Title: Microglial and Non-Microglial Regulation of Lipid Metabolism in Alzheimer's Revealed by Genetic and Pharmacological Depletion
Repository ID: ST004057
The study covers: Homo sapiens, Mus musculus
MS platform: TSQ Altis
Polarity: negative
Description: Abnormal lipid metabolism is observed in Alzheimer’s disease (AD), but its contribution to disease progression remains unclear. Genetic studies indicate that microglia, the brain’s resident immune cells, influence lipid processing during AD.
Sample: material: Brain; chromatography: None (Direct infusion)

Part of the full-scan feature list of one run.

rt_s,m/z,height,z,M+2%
17,757.0,6.9e4,-,-
17,887.5,6.9e4,-,-
17,651.3,6.7e4,-,-
17,652.4,6.0e4,-,-
17,618.3,5.6e4,-,-
18,757.4,9.7e4,-,-
18,732.5,8.1e4,-,-
18,712.8,8.0e4,-,-
18,945.4,7.2e4,-,-
18,627.7,6.4e4,-,-
18,902.8,6.4e4,-,-
18,986.2,6.3e4,-,-
18,989.5,6.0e4,-,-
18,915.3,5.7e4,-,-
18,962.0,4.2e4,-,-
18,730.8,1.1e5,-,-
18,729.9,1.1e5,-,-
18,760.1,1.1e5,-,-
18,799.4,1.0e5,-,-
18,865.4,9.1e4,-,-
18,712.3,9.0e4,-,-
18,783.0,8.9e4,-,-
18,808.8,8.7e4,-,-
18,682.9,8.5e4,-,-
18,974.2,8.1e4,-,-
18,649.8,7.9e4,-,-
18,610.3,7.5e4,-,-
18,913.7,7.4e4,-,-
18,697.0,7.2e4,-,-
18,715.5,7.1e4,-,-
18,876.1,6.7e4,-,-
18,683.4,6.6e4,-,-
18,690.5,6.4e4,-,-
18,661.2,6.4e4,-,-
18,942.2,5.5e4,-,-
18,992.7,5.5e4,-,-
18,692.1,5.4e4,-,-
18,944.9,5.3e4,-,-
18,951.0,5.0e4,-,-
18,998.9,2.8e4,-,-
19,770.5,1.5e5,-,-
19,842.5,1.4e5,-,-
19,862.6,1.3e5,-,-
19,845.5,1.2e5,-,-
19,717.5,1.1e5,-,-
19,805.0,9.9e4,-,-
19,694.4,8.8e4,-,-
19,658.5,8.5e4,-,-
19,690.0,7.7e4,-,-
19,611.8,7.7e4,-,-
19,929.5,6.8e4,-,-
19,940.6,6.4e4,-,-
19,735.0,6.3e4,-,-
19,931.0,6.1e4,-,-
19,939.7,5.6e4,-,-
19,645.3,5.3e4,-,-
19,985.3,4.1e4,-,-
19,977.3,3.7e4,-,-
20,685.4,1.2e5,-,-
20,753.6,1.1e5,-,-
20,700.8,1.1e5,-,-
20,864.9,1.1e5,-,-
20,807.7,9.9e4,-,-
20,896.7,9.8e4,-,-
20,880.6,8.5e4,-,-
20,995.3,7.3e4,-,-
20,944.4,6.1e4,-,-
20,955.8,6.0e4,1,-
20,681.7,5.7e4,-,-
20,963.2,5.0e4,-,-
20,942.7,4.4e4,-,-
21,788.5,2.6e5,-,-
21,817.4,1.2e5,-,-
21,839.4,1.1e5,-,-
21,782.3,1.0e5,-,-
21,820.0,9.7e4,-,-
21,787.4,8.9e4,-,-
21,737.7,8.9e4,-,-
21,854.6,8.5e4,-,-
21,851.1,8.3e4,-,-
21,671.2,7.7e4,-,-
21,646.3,7.5e4,-,-
21,606.9,7.2e4,-,-
21,758.0,6.9e4,-,-
21,972.6,6.9e4,-,-
21,916.5,6.7e4,-,-
21,950.4,6.7e4,-,-
21,979.5,6.4e4,-,-
21,672.8,6.4e4,-,-
21,666.6,6.3e4,-,-
21,991.6,5.9e4,-,-
21,903.5,5.8e4,-,-
21,605.0,5.4e4,-,-
21,968.1,4.6e4,-,-
22,698.3,8.6e4,-,-
22,733.0,8.3e4,-,-
22,609.2,7.4e4,-,-
22,663.3,7.1e4,-,-
22,704.9,6.6e4,-,-
22,900.3,6.5e4,-,-
22,914.5,6.3e4,-,-
22,899.5,5.9e4,-,-
22,879.8,5.7e4,-,-
22,981.9,4.8e4,-,-
22,802.6,1.1e5,-,-
22,740.8,9.2e4,-,-
22,800.3,9.1e4,-,-
22,759.0,9.0e4,-,-
22,658.0,7.6e4,-,-
22,617.9,7.0e4,-,-
22,994.2,6.5e4,-,-
22,984.3,4.9e4,-,-
23,755.3,1.1e5,-,-
23,743.2,1.1e5,-,-
23,786.1,1.1e5,-,-
23,741.8,8.2e4,-,-
23,677.5,7.9e4,-,-
23,761.0,7.9e4,-,-
23,636.1,7.2e4,-,-
23,704.4,7.0e4,-,-
23,719.5,6.9e4,-,-
23,855.8,6.8e4,-,-
23,610.9,6.5e4,-,-
23,965.0,6.2e4,-,-
23,696.2,5.8e4,-,-
23,609.9,5.7e4,-,-
23,948.1,5.7e4,-,-
23,918.8,5.3e4,-,-
23,930.0,5.1e4,-,-
23,930.6,4.9e4,-,-
24,754.5,1.2e5,-,-
24,730.5,1.1e5,-,-
24,608.2,6.8e4,-,-
24,615.1,5.4e4,-,-
24,905.2,5.4e4,-,-
24,969.2,5.3e4,1,-
25,833.0,1.0e5,-,-
25,741.2,8.9e4,-,-
25,849.6,8.6e4,-,-
25,881.4,8.2e4,-,-
25,885.1,7.9e4,-,-
25,883.2,7.5e4,-,-
25,663.6,7.4e4,-,-
25,613.2,7.1e4,-,-
25,619.5,5.9e4,-,-
25,625.1,5.8e4,-,-
25,954.3,5.0e4,-,-
25,998.6,3.8e4,-,-
26,711.0,9.5e4,-,-
26,805.4,8.8e4,-,-
26,860.7,8.7e4,-,-
26,814.1,8.4e4,-,-
26,827.5,7.5e4,-,-
26,605.9,6.2e4,-,-
26,621.2,6.1e4,-,-
26,637.0,5.8e4,-,-
26,902.9,5.4e4,-,-
26,967.2,5.3e4,-,-
26,613.7,5.2e4,-,-
26,883.9,4.4e4,-,-
26,758.6,1.2e5,-,-
26,798.5,1.0e5,-,-
26,702.4,8.3e4,-,-
26,692.6,7.0e4,-,-
26,936.4,6.9e4,-,-
26,623.4,6.9e4,-,-
26,616.0,6.6e4,-,-
26,907.7,6.5e4,-,-
26,972.2,6.2e4,-,-
26,625.9,5.8e4,-,-
26,938.2,5.2e4,-,-
27,784.2,9.1e4,-,-
27,673.3,7.8e4,-,-
27,628.1,7.5e4,-,-
27,614.5,7.3e4,-,-
27,946.4,7.3e4,1,-
27,664.7,6.6e4,-,-
27,826.1,6.6e4,-,-
27,801.5,6.2e4,-,-
27,602.9,6.1e4,-,-
27,627.0,6.1e4,-,-
27,657.6,5.5e4,-,-
27,977.8,4.9e4,-,-
28,700.4,1.4e5,-,-
28,634.3,7.0e4,-,-
28,672.3,6.1e4,-,-
28,637.3,6.0e4,-,-
28,990.0,5.2e4,-,-
28,639.5,5.0e4,-,-
28,958.8,4.8e4,-,-
28,893.0,4.4e4,-,-
29,601.9,7.1e4,-,-
29,801.9,6.7e4,-,-
29,898.1,6.0e4,-,-
30,756.7,1.1e5,1,-
30,754.9,1.0e5,-,-
30,735.3,9.3e4,-,-
30,948.8,7.8e4,1,-
30,620.3,6.5e4,-,-
30,891.2,6.0e4,-,-
